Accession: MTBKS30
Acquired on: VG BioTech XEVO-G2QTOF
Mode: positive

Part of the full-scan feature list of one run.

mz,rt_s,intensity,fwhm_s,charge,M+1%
284.911,629,3.7e2,3,-,-
112.521,629,4.6e2,3,-,-
301.218,629,4.3e2,1,-,-
110.020,630,4.0e2,1,-,-
186.981,630,4.7e2,5,-,-
148.062,631,3.5e2,1,-,-
111.521,631,7.6e2,7,-,-
163.040,631,3.7e2,2,-,-
284.909,631,3.6e2,1,-,-
131.533,632,3.5e2,2,-,-
223.989,632,5.1e2,2,-,-
186.983,633,5.1e2,3,-,-
283.261,634,8.7e2,1,1,23
112.522,635,4.0e2,1,-,-
223.989,635,4.9e2,1,-,-
283.265,636,9.8e2,7,-,-
131.534,636,4.2e2,2,-,-
163.038,636,4.0e2,1,-,-
186.981,636,3.4e2,1,-,-
223.987,636,5.0e2,1,-,-
186.983,636,4.9e2,3,-,-
223.991,637,5.7e2,1,-,-
182.963,637,3.7e2,3,-,-
182.960,637,3.8e2,2,-,-
223.988,638,4.9e2,1,-,-
284.909,638,3.8e2,1,-,-
85.076,640,3.5e2,0,-,-
112.519,641,4.0e2,3,-,-
141.985,641,4.0e2,2,-,-
91.502,641,3.5e2,1,-,-
284.912,642,3.4e2,3,-,-
140.996,642,3.8e2,2,-,-
112.520,642,4.5e2,1,-,-
267.267,643,3.8e2,0,-,-
113.017,643,4.4e2,5,-,-
156.992,643,3.9e2,1,-,-
111.525,643,5.5e2,2,-,-
91.505,643,3.6e2,2,-,-
112.519,644,4.9e2,4,-,-
186.982,644,6.3e2,2,-,-
111.522,644,8.8e2,5,-,-
90.507,644,9.7e2,3,-,-
140.997,644,3.9e2,2,-,-
283.260,645,4.9e2,1,-,-
608.260,649,3.8e2,1,-,-
607.256,649,9.4e2,4,1,35
606.256,650,4.1e2,2,-,-
363.308,650,3.5e2,1,-,-
363.311,651,4.7e2,1,-,-
263.238,651,3.9e2,2,-,-
265.252,651,3.5e2,3,-,-
381.351,651,3.8e2,1,-,-
570.596,651,7.7e2,2,-,-
280.262,651,3.6e2,1,-,-
591.407,652,3.6e2,1,-,-
571.603,652,5.1e2,1,-,-
599.417,652,7.9e2,1,1,39
223.989,652,4.6e2,5,-,-
268.281,652,5.1e2,1,-,-
570.606,652,4.6e2,2,-,-
153.130,652,4.3e2,2,-,-
171.152,652,4.0e2,1,-,-
381.247,652,6.1e2,1,-,-
280.266,652,5.4e2,2,-,-
591.385,652,4.5e2,1,-,-
144.985,652,4.5e2,2,-,-
85.078,652,6.1e2,1,-,-
149.021,652,4.0e2,1,-,-
381.352,653,6.1e2,1,-,-
635.414,653,6.9e2,1,-,-
421.350,653,4.6e2,2,-,-
617.418,653,7.5e2,2,-,-
382.250,653,4.2e2,1,-,-
633.433,653,4.1e2,1,-,-
365.249,653,3.9e2,2,-,-
633.407,653,5.9e2,2,-,-
153.126,653,4.9e2,2,-,-
280.262,653,4.0e2,0,-,-
422.369,653,3.7e2,1,-,-
570.454,653,3.9e2,1,-,-
422.382,653,3.8e2,1,-,-
163.115,653,3.7e2,1,-,-
263.239,653,9.7e2,3,-,-
615.406,653,9.0e2,1,-,-
591.388,653,5.7e2,5,-,-
255.232,654,7.3e2,4,-,-
599.397,654,5.4e2,1,-,-
547.358,654,4.6e2,3,-,-
149.020,654,4.1e2,1,-,-
465.387,654,5.3e2,1,-,-
173.133,654,3.7e2,4,-,-
337.274,654,5.8e2,3,-,-
465.380,654,5.8e2,3,-,-
466.401,654,3.8e2,3,-,-
679.435,654,3.7e2,1,-,-
445.120,654,3.4e2,1,-,-
297.243,654,6.8e2,8,1,24
526.439,654,6.5e2,2,1,25
617.428,654,6.3e2,1,-,-
153.126,654,5.8e2,2,-,-
265.253,654,5.6e2,2,-,-
355.286,654,5.0e2,0,-,-
422.386,654,5.0e2,2,-,-
289.183,654,3.9e2,3,-,-
547.350,654,3.7e2,2,1,51
482.407,656,8.2e2,7,-,-
109.102,656,4.6e2,3,-,-
249.259,656,8.7e2,5,1,18
438.376,656,5.1e2,2,-,-
333.301,656,5.0e2,2,-,-
354.412,656,4.6e2,4,-,-
465.372,656,4.1e2,2,-,-
421.350,656,8.3e2,3,-,-
153.129,656,7.1e2,1,-,-
614.487,656,5.6e2,2,-,-
466.411,656,4.0e2,1,-,-
123.117,656,3.6e2,3,-,-
459.301,656,7.2e2,2,-,-
509.406,656,3.6e2,4,-,-
591.378,656,3.5e2,2,-,-
365.251,656,7.2e2,3,-,-
547.362,656,6.8e2,3,-,-
318.215,656,5.5e2,2,-,-
422.382,656,5.1e2,1,-,-
631.409,656,4.8e2,3,-,-
263.236,656,4.7e2,2,-,-
417.276,656,3.7e2,3,1,39
435.297,656,9.1e2,0,-,-
149.024,656,8.0e2,4,-,-
597.399,656,6.1e2,2,-,-
281.194,656,3.6e2,1,-,-
291.196,656,8.4e2,2,-,-
399.250,656,5.7e2,3,-,-
672.424,656,5.4e2,2,-,-
649.423,656,4.7e2,1,-,-
573.397,656,4.6e2,3,-,-
378.329,656,4.3e2,4,-,-
395.257,656,3.9e2,2,-,-
347.232,656,3.5e2,1,-,-
662.423,657,9.0e2,2,1,58
233.153,657,8.0e2,2,-,-
582.405,657,6.8e2,2,-,-
221.155,657,5.4e2,3,-,-
407.259,657,4.7e2,1,-,-
369.242,657,4.2e2,1,-,-
136.023,657,3.9e2,2,-,-
587.398,657,3.7e2,1,-,-
702.529,657,3.5e2,1,-,-
233.155,657,9.2e2,3,-,-
645.416,657,5.6e2,2,-,-
371.257,657,4.4e2,3,-,-
663.405,657,4.2e2,2,-,-
223.991,657,3.8e2,1,-,-
282.255,657,3.8e2,2,-,-
655.379,657,6.7e2,2,-,-
343.230,657,6.6e2,1,-,-
436.296,657,4.1e2,3,-,-
279.094,657,3.4e2,1,-,-
459.316,657,8.2e2,1,1,18
649.411,657,5.1e2,1,1,66
250.157,657,4.9e2,1,-,-
547.350,657,3.7e2,1,-,-
411.216,657,3.7e2,0,-,-
636.403,657,3.4e2,2,-,-
598.399,657,8.0e2,1,-,-
662.414,657,7.9e2,1,-,-
631.398,657,7.5e2,2,1,53
661.422,657,4.8e2,1,-,-
282.277,657,3.8e2,4,-,-
384.263,657,3.5e2,1,-,-
381.352,657,9.2e2,4,1,20
382.251,657,8.3e2,3,-,-
399.260,657,5.4e2,2,-,-
614.395,657,4.4e2,1,-,-
281.193,657,4.4e2,1,-,-
438.383,657,5.3e2,1,-,-
343.226,657,4.4e2,1,-,-
583.397,657,3.7e2,1,-,-
570.452,657,3.5e2,1,-,-
503.336,657,9.8e2,2,-,-
526.434,657,7.1e2,1,-,-
587.410,657,5.7e2,2,-,-
465.376,657,5.1e2,1,-,-
602.433,657,5.0e2,1,-,-
409.273,657,4.1e2,3,-,-
635.406,658,5.0e2,2,-,-
130.157,658,4.0e2,0,-,-
679.418,658,3.6e2,1,-,-
655.389,658,6.6e2,1,-,-
365.245,658,6.4e2,1,-,-
343.232,658,4.5e2,2,-,-
417.283,658,3.6e2,1,-,-
598.638,658,6.2e2,2,-,-
570.463,658,5.2e2,1,-,-
466.411,658,5.0e2,2,-,-
352.319,658,4.4e2,1,1,37
316.204,658,6.2e2,3,-,-
526.427,658,6.2e2,1,-,-
355.067,658,5.2e2,1,-,-
395.261,658,3.8e2,1,-,-
